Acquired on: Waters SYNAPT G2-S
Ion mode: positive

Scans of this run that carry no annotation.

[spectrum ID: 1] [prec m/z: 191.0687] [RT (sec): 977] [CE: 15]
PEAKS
m=159.042 h=100
m=158.033 h=26
m=151.059 h=20
m=136.000 h=21
m=133.031 h=43
m=131.015 h=80
m=129.033 h=45
m=123.108 h=24
m=116.997 h=58
m=113.006 h=35
m=108.060 h=19
m=93.000 h=44
m=78.985 h=59
m=62.993 h=20
END

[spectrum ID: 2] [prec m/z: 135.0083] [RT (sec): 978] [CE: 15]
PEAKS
m=129.737 h=100
m=80.981 h=49
m=78.983 h=47
END

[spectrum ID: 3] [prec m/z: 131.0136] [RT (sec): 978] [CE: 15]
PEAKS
m=112.146 h=35
m=106.976 h=20
m=106.301 h=20
m=93.737 h=100
m=77.177 h=25
END

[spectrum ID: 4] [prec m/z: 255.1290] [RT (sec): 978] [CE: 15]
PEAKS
m=255.132 h=16
m=239.104 h=16
m=238.104 h=44
m=202.086 h=15
m=195.132 h=15
m=174.984 h=12
m=173.925 h=19
m=157.960 h=15
m=156.958 h=100
m=146.953 h=24
m=140.947 h=13
m=138.948 h=56
m=131.012 h=13
m=62.989 h=12
END

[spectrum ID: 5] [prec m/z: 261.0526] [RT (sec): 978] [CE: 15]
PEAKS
m=230.909 h=37
m=220.938 h=34
m=220.011 h=25
m=192.113 h=58
m=191.980 h=41
m=176.996 h=54
m=164.981 h=28
m=163.983 h=46
m=158.959 h=33
m=156.957 h=59
m=138.948 h=100
m=122.951 h=78
m=105.946 h=24
m=95.082 h=43
END

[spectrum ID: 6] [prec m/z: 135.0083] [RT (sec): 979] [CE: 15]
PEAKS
m=107.015 h=64
m=101.858 h=100
m=78.983 h=71
m=62.991 h=100
END

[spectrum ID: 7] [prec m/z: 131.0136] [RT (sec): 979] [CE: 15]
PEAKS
m=113.126 h=100
END

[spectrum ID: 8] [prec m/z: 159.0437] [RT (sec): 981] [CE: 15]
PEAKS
m=159.045 h=100
m=142.006 h=49
m=141.998 h=80
m=141.038 h=70
m=129.037 h=66
m=118.994 h=45
m=116.999 h=84
m=114.000 h=66
m=101.004 h=48
m=90.955 h=58
m=87.026 h=44
m=86.989 h=52
m=85.010 h=66
m=78.985 h=39
END

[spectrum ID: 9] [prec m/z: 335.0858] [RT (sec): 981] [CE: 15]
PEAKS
m=261.053 h=54
m=219.007 h=50
m=200.999 h=33
m=194.971 h=16
m=190.978 h=19
m=172.968 h=11
m=164.962 h=30
m=162.984 h=14
m=159.043 h=13
m=156.958 h=21
m=139.949 h=20
m=138.949 h=100
m=131.014 h=12
m=122.955 h=45
END

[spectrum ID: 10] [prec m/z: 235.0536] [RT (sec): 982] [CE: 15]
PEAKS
m=235.053 h=38
m=202.083 h=13
m=194.973 h=24
m=174.967 h=26
m=164.964 h=25
m=161.107 h=28
m=156.957 h=100
m=153.100 h=14
m=150.098 h=18
m=140.082 h=13
m=139.950 h=32
m=138.949 h=84
m=136.094 h=13
m=122.957 h=13
END

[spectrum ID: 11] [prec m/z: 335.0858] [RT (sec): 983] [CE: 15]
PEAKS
m=261.051 h=51
m=221.002 h=16
m=219.007 h=56
m=200.996 h=13
m=162.984 h=49
m=159.048 h=13
m=159.042 h=16
m=156.958 h=52
m=146.953 h=14
m=140.964 h=22
m=138.949 h=100
m=131.014 h=15
m=122.954 h=27
m=120.937 h=16
END

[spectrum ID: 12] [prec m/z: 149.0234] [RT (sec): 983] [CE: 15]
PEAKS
m=137.936 h=35
m=129.896 h=57
m=104.996 h=35
m=101.006 h=43
m=73.018 h=30
m=70.044 h=100
m=67.054 h=39
m=62.093 h=44
m=50.077 h=80
END

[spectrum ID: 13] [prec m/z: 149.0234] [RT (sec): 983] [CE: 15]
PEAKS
m=149.025 h=15
m=146.722 h=44
m=135.637 h=100
m=127.408 h=16
m=101.005 h=26
m=101.001 h=25
m=87.411 h=19
m=71.121 h=31
END

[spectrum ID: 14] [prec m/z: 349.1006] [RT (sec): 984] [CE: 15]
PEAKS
m=261.052 h=100
m=219.007 h=77
m=190.978 h=60
m=177.999 h=30
m=176.962 h=28
m=162.987 h=57
m=156.960 h=22
m=140.963 h=60
m=138.951 h=41
m=138.946 h=31
m=95.048 h=32
m=93.084 h=38
m=81.071 h=35
m=65.943 h=26
END

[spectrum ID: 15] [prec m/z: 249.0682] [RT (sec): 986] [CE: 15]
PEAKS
m=249.071 h=83
m=227.862 h=43
m=190.915 h=41
m=153.191 h=67
m=151.972 h=54
m=146.082 h=52
m=133.075 h=41
m=122.955 h=48
m=120.904 h=78
m=119.160 h=69
m=81.053 h=46
m=78.049 h=46
m=78.009 h=48
m=76.072 h=100
END

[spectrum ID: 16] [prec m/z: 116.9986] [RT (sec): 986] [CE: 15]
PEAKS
m=65.823 h=100
m=65.693 h=74
m=60.204 h=71
m=51.144 h=80
END

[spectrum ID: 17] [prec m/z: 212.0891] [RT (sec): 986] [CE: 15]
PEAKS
m=176.065 h=87
m=169.204 h=31
m=159.039 h=38
m=154.069 h=27
m=141.963 h=60
m=122.955 h=58
m=113.106 h=100
m=112.097 h=41
m=111.089 h=33
m=78.984 h=47
END

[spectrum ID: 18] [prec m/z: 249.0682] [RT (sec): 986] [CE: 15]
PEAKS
m=249.070 h=48
m=227.177 h=19
m=190.974 h=47
m=178.982 h=26
m=170.976 h=77
m=148.973 h=42
m=138.949 h=100
END

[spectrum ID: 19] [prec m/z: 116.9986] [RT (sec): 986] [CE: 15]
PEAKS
m=58.429 h=100
END

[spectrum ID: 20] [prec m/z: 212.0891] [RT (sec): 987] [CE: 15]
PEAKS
m=195.151 h=51
m=195.107 h=61
m=178.835 h=40
m=176.071 h=100
m=176.064 h=42
m=158.059 h=32
m=140.965 h=76
m=138.952 h=53
m=132.045 h=40
m=128.116 h=74
m=122.953 h=32
m=78.985 h=55
m=62.990 h=65
END

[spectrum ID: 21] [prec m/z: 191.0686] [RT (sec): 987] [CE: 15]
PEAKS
m=186.044 h=44
m=160.043 h=74
m=159.045 h=40
m=132.015 h=21
m=131.013 h=63
m=129.033 h=51
m=116.999 h=100
m=113.005 h=34
m=113.001 h=47
m=95.058 h=44
m=93.002 h=41
m=92.051 h=31
m=78.983 h=60
m=62.990 h=70
END

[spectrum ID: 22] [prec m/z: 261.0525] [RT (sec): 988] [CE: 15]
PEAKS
m=242.145 h=73
m=222.254 h=37
m=214.052 h=66
m=200.999 h=47
m=177.117 h=72
m=164.961 h=100
m=155.030 h=48
m=143.081 h=47
m=138.951 h=80
m=124.950 h=44
m=123.958 h=39
m=122.956 h=63
m=106.962 h=56
m=67.971 h=49
END

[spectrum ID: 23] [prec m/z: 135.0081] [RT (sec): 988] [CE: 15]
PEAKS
m=126.693 h=35
m=121.668 h=54
m=100.506 h=85
m=78.984 h=50
m=71.138 h=100
m=69.375 h=54
m=59.294 h=33
END

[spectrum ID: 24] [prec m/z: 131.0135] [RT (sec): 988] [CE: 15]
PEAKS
m=78.986 h=100
m=77.364 h=47
m=77.006 h=89
m=70.149 h=53
END

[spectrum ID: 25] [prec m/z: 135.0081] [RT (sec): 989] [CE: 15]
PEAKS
m=78.984 h=100
m=62.989 h=93
END

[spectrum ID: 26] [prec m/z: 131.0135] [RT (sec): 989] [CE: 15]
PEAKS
m=62.992 h=65
m=50.054 h=100
END

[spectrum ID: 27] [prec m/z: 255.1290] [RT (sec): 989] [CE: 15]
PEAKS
m=255.127 h=53
m=238.099 h=41
m=202.088 h=22
m=174.079 h=23
m=160.039 h=23
m=158.954 h=25
m=156.959 h=100
m=156.955 h=40
m=152.115 h=38
m=140.950 h=22
m=138.949 h=87
m=109.026 h=32
m=99.090 h=34
m=78.983 h=29
END

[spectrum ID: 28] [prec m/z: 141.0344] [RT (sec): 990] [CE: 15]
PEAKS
m=139.044 h=29
m=136.161 h=23
m=124.132 h=100
m=117.114 h=21
m=109.933 h=71
m=91.981 h=24
m=88.992 h=24
m=85.057 h=29
m=74.031 h=21
m=59.888 h=59
m=53.993 h=33
END

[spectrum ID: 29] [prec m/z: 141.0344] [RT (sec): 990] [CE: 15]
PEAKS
m=115.020 h=100
END

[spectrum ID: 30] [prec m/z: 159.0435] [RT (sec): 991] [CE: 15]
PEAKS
m=159.045 h=67
m=142.164 h=63
m=132.012 h=81
m=131.012 h=83
m=123.892 h=65
m=122.831 h=87
m=117.001 h=100
m=116.023 h=53
m=113.005 h=75
m=108.954 h=93
m=93.951 h=65
m=71.025 h=53
m=69.044 h=63
m=69.019 h=89
END

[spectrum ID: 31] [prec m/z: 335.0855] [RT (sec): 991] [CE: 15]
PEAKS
m=261.053 h=39
m=219.007 h=46
m=200.997 h=21
m=194.969 h=15
m=190.979 h=29
m=164.963 h=31
m=162.983 h=27
m=159.041 h=14
m=156.960 h=15
m=139.948 h=14
m=138.949 h=100
m=131.014 h=16
m=122.955 h=31
m=104.945 h=15
END

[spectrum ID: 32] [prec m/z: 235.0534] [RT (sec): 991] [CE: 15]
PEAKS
m=187.978 h=12
m=172.966 h=12
m=168.958 h=10
m=166.983 h=9
m=164.964 h=13
m=158.957 h=15
m=156.960 h=18
m=156.954 h=14
m=146.956 h=13
m=140.966 h=9
m=139.947 h=15
m=138.949 h=100
m=135.862 h=8
m=132.991 h=8
END

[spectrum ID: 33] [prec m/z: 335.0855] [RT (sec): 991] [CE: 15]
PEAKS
m=261.052 h=60
m=219.008 h=59
m=200.998 h=17
m=194.973 h=17
m=190.977 h=34
m=189.000 h=14
m=164.963 h=25
m=162.983 h=25
m=159.046 h=14
m=156.958 h=28
m=140.964 h=14
m=139.948 h=14
m=138.949 h=100
m=122.954 h=32
END

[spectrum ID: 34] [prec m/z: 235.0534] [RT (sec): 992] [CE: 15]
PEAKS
m=235.056 h=37
m=194.971 h=18
m=192.989 h=14
m=178.976 h=13
m=176.964 h=17
m=156.962 h=41
m=148.969 h=41
m=140.966 h=21
m=140.942 h=14
m=139.948 h=32
m=138.948 h=100
m=95.060 h=16
m=79.983 h=23
m=78.983 h=32
END

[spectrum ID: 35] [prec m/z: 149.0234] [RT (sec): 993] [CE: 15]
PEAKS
m=134.032 h=52
m=127.042 h=76
m=121.026 h=64
m=107.887 h=42
m=106.930 h=99
m=104.997 h=55
m=93.059 h=67
m=92.999 h=52
m=85.985 h=76
m=78.985 h=100
m=77.005 h=57
m=62.989 h=64
m=51.935 h=47
END

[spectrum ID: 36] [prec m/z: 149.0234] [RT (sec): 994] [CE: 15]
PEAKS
m=140.027 h=100
m=119.013 h=81
m=112.018 h=64
m=77.005 h=56
END

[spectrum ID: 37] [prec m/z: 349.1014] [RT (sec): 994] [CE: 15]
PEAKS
m=279.191 h=28
m=261.054 h=100
m=233.982 h=37
m=219.007 h=65
m=201.000 h=79
m=190.984 h=31
m=164.967 h=36
m=162.984 h=47
m=156.959 h=65
m=138.951 h=29
m=122.956 h=50
m=106.960 h=32
m=105.963 h=52
m=104.946 h=32
END

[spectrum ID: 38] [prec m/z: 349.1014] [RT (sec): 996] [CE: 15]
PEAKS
m=263.055 h=13
m=261.053 h=40
m=220.005 h=17
m=219.005 h=46
m=200.997 h=14
m=190.979 h=39
m=185.005 h=23
m=182.975 h=13
m=164.962 h=33
m=163.214 h=13
m=148.968 h=23
m=138.950 h=100
m=134.951 h=19
m=122.953 h=13
END

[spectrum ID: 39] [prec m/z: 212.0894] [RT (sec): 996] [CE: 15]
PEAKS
m=189.991 h=41
m=182.892 h=43
m=176.068 h=88
m=156.959 h=41
m=148.075 h=100
m=135.023 h=48
m=122.952 h=43
m=97.106 h=60
m=94.091 h=72
m=88.876 h=39
m=82.973 h=85
m=68.979 h=53
m=68.965 h=47
m=65.998 h=40
END

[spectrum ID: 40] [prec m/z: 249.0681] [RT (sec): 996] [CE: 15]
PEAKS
m=243.981 h=90
m=227.923 h=94
m=219.254 h=74
m=219.039 h=94
m=192.891 h=55
m=190.977 h=68
m=184.798 h=100
m=178.982 h=52
m=138.946 h=65
m=123.955 h=87
m=100.073 h=68
m=95.085 h=96
m=79.102 h=48
END

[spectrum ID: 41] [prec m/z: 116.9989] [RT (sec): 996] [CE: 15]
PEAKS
m=116.999 h=50
m=115.411 h=53
m=53.872 h=60
m=52.898 h=100
END

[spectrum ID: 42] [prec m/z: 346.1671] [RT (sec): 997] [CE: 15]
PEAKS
m=346.165 h=100
m=328.158 h=7
m=328.151 h=6
m=261.053 h=13
m=219.006 h=7
m=200.999 h=5
m=189.000 h=6
m=165.122 h=6
m=164.964 h=7
m=151.106 h=12
m=140.964 h=9
m=138.948 h=11
m=135.089 h=8
m=122.954 h=24
END

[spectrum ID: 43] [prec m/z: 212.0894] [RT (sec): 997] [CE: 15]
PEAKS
m=203.080 h=44
m=202.081 h=19
m=194.124 h=24
m=178.062 h=29
m=159.195 h=18
m=158.062 h=30
m=156.960 h=49
m=141.964 h=37
m=140.964 h=52
m=138.947 h=41
m=122.954 h=66
m=111.027 h=38
m=83.060 h=25
m=78.986 h=100
END

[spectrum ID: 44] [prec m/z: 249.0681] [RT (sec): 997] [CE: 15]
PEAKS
m=231.040 h=100
m=115.081 h=94
m=104.947 h=94
END

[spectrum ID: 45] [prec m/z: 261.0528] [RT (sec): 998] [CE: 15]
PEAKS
m=182.213 h=22
m=180.998 h=24
m=180.115 h=21
m=162.985 h=100
m=157.956 h=53
m=148.970 h=36
m=144.956 h=71
m=135.062 h=22
m=135.007 h=29
m=122.955 h=36
m=110.922 h=25
m=104.944 h=28
m=98.953 h=24
m=78.983 h=36
END

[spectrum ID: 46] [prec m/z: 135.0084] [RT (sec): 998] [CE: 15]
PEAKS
m=135.009 h=100
m=135.005 h=30
m=129.962 h=32
m=116.997 h=35
m=105.000 h=59
m=84.961 h=43
m=78.986 h=38
END

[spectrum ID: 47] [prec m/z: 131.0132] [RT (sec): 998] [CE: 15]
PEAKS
m=105.002 h=100
m=89.005 h=41
END

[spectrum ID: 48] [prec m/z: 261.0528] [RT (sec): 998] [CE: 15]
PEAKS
m=190.982 h=75
m=180.991 h=29
m=179.004 h=27
m=165.977 h=38
m=164.963 h=29
m=162.981 h=60
m=156.957 h=29
m=138.947 h=48
m=131.013 h=29
m=123.953 h=25
m=122.954 h=100
m=102.984 h=31
m=93.015 h=39
m=79.982 h=25
END

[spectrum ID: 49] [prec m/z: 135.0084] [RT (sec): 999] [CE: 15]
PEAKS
m=135.009 h=100
m=78.985 h=26
m=62.989 h=35
END

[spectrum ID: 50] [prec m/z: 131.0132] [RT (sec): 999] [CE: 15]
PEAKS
m=104.998 h=100
m=80.084 h=33
m=78.983 h=33
END

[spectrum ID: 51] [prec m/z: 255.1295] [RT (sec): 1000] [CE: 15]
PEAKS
m=238.104 h=100
m=212.087 h=62
m=202.080 h=73
m=200.080 h=53
m=185.077 h=28
m=178.981 h=49
m=158.956 h=32
m=156.958 h=61
m=139.946 h=35
m=138.947 h=69
m=120.940 h=34
m=107.014 h=30
m=82.113 h=25
m=78.987 h=27
END

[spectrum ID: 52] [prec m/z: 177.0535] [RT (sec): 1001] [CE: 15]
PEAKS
m=161.044 h=16
m=160.043 h=30
m=159.044 h=54
m=149.103 h=16
m=129.033 h=44
m=116.999 h=68
m=115.017 h=20
m=105.084 h=11
m=103.023 h=60
m=97.008 h=37
m=89.005 h=25
m=85.009 h=15
m=78.986 h=100
m=62.992 h=31
END

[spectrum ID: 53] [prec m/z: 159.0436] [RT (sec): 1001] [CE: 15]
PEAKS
m=152.176 h=56
m=147.043 h=67
m=144.966 h=43
m=134.055 h=48
m=122.083 h=65
m=118.002 h=63
m=116.058 h=65
m=113.036 h=100
m=106.947 h=54
m=103.021 h=44
m=89.123 h=51
m=88.959 h=57
m=62.990 h=40
m=56.028 h=52
END

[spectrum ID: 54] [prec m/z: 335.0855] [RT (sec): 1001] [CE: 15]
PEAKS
m=261.051 h=42
m=219.008 h=52
m=202.978 h=16
m=200.998 h=20
m=190.978 h=17
m=164.964 h=18
m=162.984 h=14
m=159.042 h=13
m=156.958 h=43
m=140.965 h=20
m=138.949 h=100
m=122.955 h=21
m=81.069 h=7
m=79.054 h=10
END

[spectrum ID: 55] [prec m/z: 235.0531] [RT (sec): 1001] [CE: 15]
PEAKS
m=235.049 h=19
m=213.097 h=13
m=194.972 h=74
m=164.964 h=13
m=156.976 h=13
m=156.962 h=20
m=139.948 h=22
m=138.954 h=14
m=138.948 h=100
m=131.015 h=37
m=120.942 h=12
m=120.938 h=17
m=103.024 h=13
m=78.986 h=16
END

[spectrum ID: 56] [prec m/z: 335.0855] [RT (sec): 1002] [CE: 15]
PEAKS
m=262.051 h=13
m=261.052 h=58
m=219.007 h=56
m=202.979 h=16
m=200.999 h=19
m=188.998 h=12
m=164.964 h=38
m=162.983 h=32
m=159.045 h=16
m=156.959 h=28
m=140.944 h=16
m=138.948 h=100
m=122.954 h=30
m=117.001 h=12
END

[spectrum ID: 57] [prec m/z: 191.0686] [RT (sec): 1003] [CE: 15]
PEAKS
m=160.047 h=36
m=159.042 h=100
m=151.104 h=39
m=133.027 h=31
m=131.012 h=91
m=128.037 h=34
m=119.015 h=52
m=103.023 h=33
m=101.006 h=43
m=92.999 h=36
m=90.078 h=55
m=78.983 h=76
m=77.004 h=33
m=62.989 h=83
END

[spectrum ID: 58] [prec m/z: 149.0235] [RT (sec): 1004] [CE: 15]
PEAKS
m=146.814 h=42
m=125.912 h=16
m=111.028 h=15
m=105.142 h=18
m=97.082 h=21
m=93.026 h=35
m=85.095 h=40
m=80.969 h=16
m=77.035 h=18
m=77.005 h=31
m=63.937 h=19
m=61.970 h=21
m=55.914 h=100
m=51.987 h=29
END

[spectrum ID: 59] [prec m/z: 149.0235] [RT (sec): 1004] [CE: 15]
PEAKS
m=134.001 h=52
m=133.097 h=48
m=131.015 h=57
m=106.932 h=43
m=103.847 h=100
END

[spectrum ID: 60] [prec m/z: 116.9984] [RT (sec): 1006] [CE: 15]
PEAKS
m=91.875 h=77
m=85.873 h=55
m=79.156 h=71
m=63.199 h=100
END

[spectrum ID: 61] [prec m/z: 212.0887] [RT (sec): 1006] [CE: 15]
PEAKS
m=176.067 h=40
m=162.981 h=37
m=140.966 h=86
m=138.946 h=44
m=136.970 h=88
m=135.025 h=35
m=135.011 h=100
m=134.024 h=44
m=120.940 h=67
m=117.013 h=56
m=109.914 h=46
m=99.091 h=60
m=95.014 h=33
m=79.984 h=39
END

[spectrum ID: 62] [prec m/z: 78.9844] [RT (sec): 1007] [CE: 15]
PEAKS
m=59.420 h=100
END

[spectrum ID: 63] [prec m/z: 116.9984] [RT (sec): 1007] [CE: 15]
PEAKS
m=85.548 h=5
m=72.368 h=4
m=72.333 h=100
m=72.293 h=30
m=67.030 h=5
END

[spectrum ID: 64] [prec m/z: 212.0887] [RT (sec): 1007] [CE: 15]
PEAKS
m=173.169 h=82
m=159.044 h=43
m=158.062 h=39
m=140.962 h=29
m=112.099 h=100
m=79.983 h=31
m=78.984 h=35
m=78.053 h=73
END

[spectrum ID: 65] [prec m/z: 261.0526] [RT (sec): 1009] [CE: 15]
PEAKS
m=257.106 h=100
m=255.011 h=34
m=239.794 h=64
m=237.727 h=25
m=219.008 h=49
m=211.781 h=31
m=191.979 h=25
m=176.042 h=65
m=160.964 h=51
m=153.864 h=23
m=149.922 h=28
m=95.002 h=24
m=94.975 h=22
m=78.985 h=39
END

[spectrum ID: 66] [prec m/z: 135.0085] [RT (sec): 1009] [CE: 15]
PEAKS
m=135.010 h=100
m=121.505 h=33
m=120.668 h=49
m=115.375 h=28
m=104.352 h=63
m=94.032 h=47
m=88.754 h=40
m=82.330 h=32
m=82.277 h=35
m=78.982 h=28
END

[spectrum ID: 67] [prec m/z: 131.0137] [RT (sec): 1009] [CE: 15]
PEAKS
m=125.054 h=54
m=113.006 h=57
m=105.000 h=100
m=78.105 h=64
END

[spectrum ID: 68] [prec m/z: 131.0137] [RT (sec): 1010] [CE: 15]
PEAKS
m=91.238 h=31
m=85.009 h=48
m=81.745 h=100
m=77.452 h=42
m=62.003 h=76
END

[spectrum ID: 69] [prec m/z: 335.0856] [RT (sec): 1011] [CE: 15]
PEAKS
m=262.055 h=25
m=261.053 h=53
m=219.007 h=31
m=205.028 h=13
m=200.998 h=12
m=190.978 h=21
m=164.964 h=27
m=162.984 h=45
m=159.046 h=14
m=159.039 h=13
m=148.969 h=18
m=138.949 h=100
m=122.957 h=13
m=122.953 h=20
END

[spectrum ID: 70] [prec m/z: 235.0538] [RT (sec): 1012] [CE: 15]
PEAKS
m=235.054 h=16
m=220.008 h=17
m=219.880 h=42
m=202.085 h=22
m=194.971 h=19
m=193.027 h=21
m=178.980 h=16
m=167.101 h=41
m=166.944 h=53
m=156.956 h=32
m=141.077 h=48
m=140.948 h=22
m=138.948 h=100
m=105.099 h=25
END

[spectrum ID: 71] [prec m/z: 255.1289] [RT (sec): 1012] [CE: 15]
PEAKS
m=238.105 h=30
m=213.087 h=14
m=202.087 h=13
m=200.996 h=19
m=196.971 h=11
m=165.110 h=14
m=156.957 h=14
m=141.037 h=12
m=140.952 h=17
m=140.945 h=16
m=138.949 h=100
m=101.006 h=26
m=100.071 h=22
m=78.986 h=31
END

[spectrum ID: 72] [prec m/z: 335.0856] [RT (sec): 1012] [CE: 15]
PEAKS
m=261.052 h=30
m=220.989 h=10
m=220.007 h=8
m=219.007 h=43
m=203.014 h=8
m=194.973 h=15
m=190.978 h=20
m=164.962 h=27
m=162.985 h=9
m=159.043 h=19
m=156.958 h=20
m=140.965 h=8
m=138.949 h=100
m=104.946 h=8
END

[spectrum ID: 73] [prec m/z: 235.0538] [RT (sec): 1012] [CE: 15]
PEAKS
m=202.086 h=10
m=201.999 h=11
m=195.972 h=8
m=194.971 h=34
m=164.963 h=18
m=159.044 h=8
m=158.956 h=14
m=156.962 h=18
m=140.947 h=12
m=139.947 h=20
m=139.085 h=8
m=138.954 h=13
m=138.948 h=100
m=122.954 h=20
END

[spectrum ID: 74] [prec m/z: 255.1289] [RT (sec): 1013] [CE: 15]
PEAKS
m=240.102 h=10
m=238.103 h=33
m=203.092 h=33
m=202.085 h=8
m=182.125 h=12
m=156.959 h=36
m=146.959 h=7
m=140.944 h=24
m=138.947 h=100
m=138.087 h=9
m=117.000 h=17
m=116.012 h=12
m=101.078 h=9
m=82.064 h=24
END

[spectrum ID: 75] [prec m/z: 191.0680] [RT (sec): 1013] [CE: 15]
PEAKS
m=159.044 h=100
m=140.867 h=24
m=133.028 h=36
m=131.050 h=29
m=131.012 h=26
m=130.039 h=24
m=118.001 h=37
m=117.035 h=26
m=116.997 h=50
m=103.020 h=67
m=101.006 h=21
m=78.985 h=24
m=77.002 h=23
m=62.903 h=33
END

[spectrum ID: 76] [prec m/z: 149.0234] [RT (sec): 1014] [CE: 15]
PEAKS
m=132.099 h=70
m=113.882 h=44
m=109.089 h=33
m=89.886 h=61
m=77.005 h=89
m=50.073 h=100
END

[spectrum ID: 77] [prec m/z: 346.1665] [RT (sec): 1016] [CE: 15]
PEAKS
m=346.166 h=100
m=328.154 h=5
m=307.166 h=6
m=293.806 h=7
m=286.112 h=4
m=261.054 h=9
m=219.007 h=14
m=182.987 h=4
m=165.120 h=9
m=162.983 h=12
m=152.916 h=5
m=151.107 h=27
m=138.953 h=5
m=122.955 h=8
END

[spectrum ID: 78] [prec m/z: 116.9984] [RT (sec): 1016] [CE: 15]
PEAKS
m=108.655 h=70
m=55.280 h=100
END

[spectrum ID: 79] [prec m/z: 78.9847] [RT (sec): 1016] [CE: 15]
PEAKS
m=56.369 h=100
END

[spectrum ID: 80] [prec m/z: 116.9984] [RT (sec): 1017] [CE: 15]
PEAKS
m=86.267 h=100
m=51.661 h=76
END

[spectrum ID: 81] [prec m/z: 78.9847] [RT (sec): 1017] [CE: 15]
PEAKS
m=53.646 h=100
END

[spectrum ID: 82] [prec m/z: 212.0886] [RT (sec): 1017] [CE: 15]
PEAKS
m=209.786 h=30
m=167.124 h=30
m=165.081 h=37
m=153.066 h=37
m=134.822 h=36
m=126.883 h=46
m=122.956 h=53
m=114.942 h=39
m=105.083 h=34
m=98.891 h=69
m=69.075 h=100
m=67.090 h=47
m=66.066 h=76
m=55.000 h=52
END

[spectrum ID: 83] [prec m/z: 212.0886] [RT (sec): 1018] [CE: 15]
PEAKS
m=150.126 h=100
m=147.044 h=86
m=127.136 h=54
m=122.955 h=42
m=105.000 h=42
m=78.985 h=83
END

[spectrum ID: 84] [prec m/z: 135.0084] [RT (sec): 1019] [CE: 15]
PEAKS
m=122.088 h=53
m=109.138 h=56
m=109.011 h=42
m=104.996 h=100
m=98.041 h=44
m=76.010 h=39
END

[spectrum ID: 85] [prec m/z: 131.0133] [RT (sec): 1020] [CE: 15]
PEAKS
m=115.017 h=100
m=105.000 h=45
m=78.985 h=73
END

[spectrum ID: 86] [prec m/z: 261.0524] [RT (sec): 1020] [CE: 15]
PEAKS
m=190.975 h=71
m=180.993 h=50
m=164.978 h=68
m=162.982 h=100
m=162.187 h=63
m=156.960 h=50
m=146.952 h=71
m=140.967 h=63
m=135.008 h=71
m=132.993 h=53
m=124.951 h=47
m=79.053 h=74
m=78.984 h=88
m=78.981 h=78
END

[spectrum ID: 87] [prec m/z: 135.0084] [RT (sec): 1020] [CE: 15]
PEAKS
m=119.987 h=100
m=50.750 h=45
END

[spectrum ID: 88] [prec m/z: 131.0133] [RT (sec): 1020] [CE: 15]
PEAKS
m=114.062 h=100
m=56.630 h=73
END

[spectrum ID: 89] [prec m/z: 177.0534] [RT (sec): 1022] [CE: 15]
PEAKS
m=159.044 h=66
m=131.015 h=45
m=119.985 h=34
m=119.016 h=70
m=116.998 h=64
m=113.006 h=46
m=104.999 h=100
m=101.006 h=38
m=95.015 h=48
m=93.998 h=41
m=93.000 h=38
m=86.990 h=50
m=78.985 h=60
m=62.990 h=73
END

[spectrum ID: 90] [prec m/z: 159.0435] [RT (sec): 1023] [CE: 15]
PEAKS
m=145.942 h=60
m=141.033 h=81
m=139.893 h=58
m=131.057 h=47
m=131.033 h=60
m=129.035 h=100
m=119.037 h=42
m=116.999 h=49
m=113.008 h=51
m=89.005 h=40
m=87.024 h=49
m=78.985 h=48
m=54.062 h=49
m=54.046 h=83
END

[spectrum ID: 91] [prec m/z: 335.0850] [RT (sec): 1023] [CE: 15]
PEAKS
m=335.088 h=9
m=261.053 h=68
m=219.009 h=35
m=190.978 h=40
m=164.962 h=16
m=162.984 h=16
m=162.980 h=9
m=156.958 h=20
m=140.946 h=12
m=138.949 h=100
m=129.034 h=10
m=122.953 h=39
m=104.944 h=11
m=81.069 h=12
END
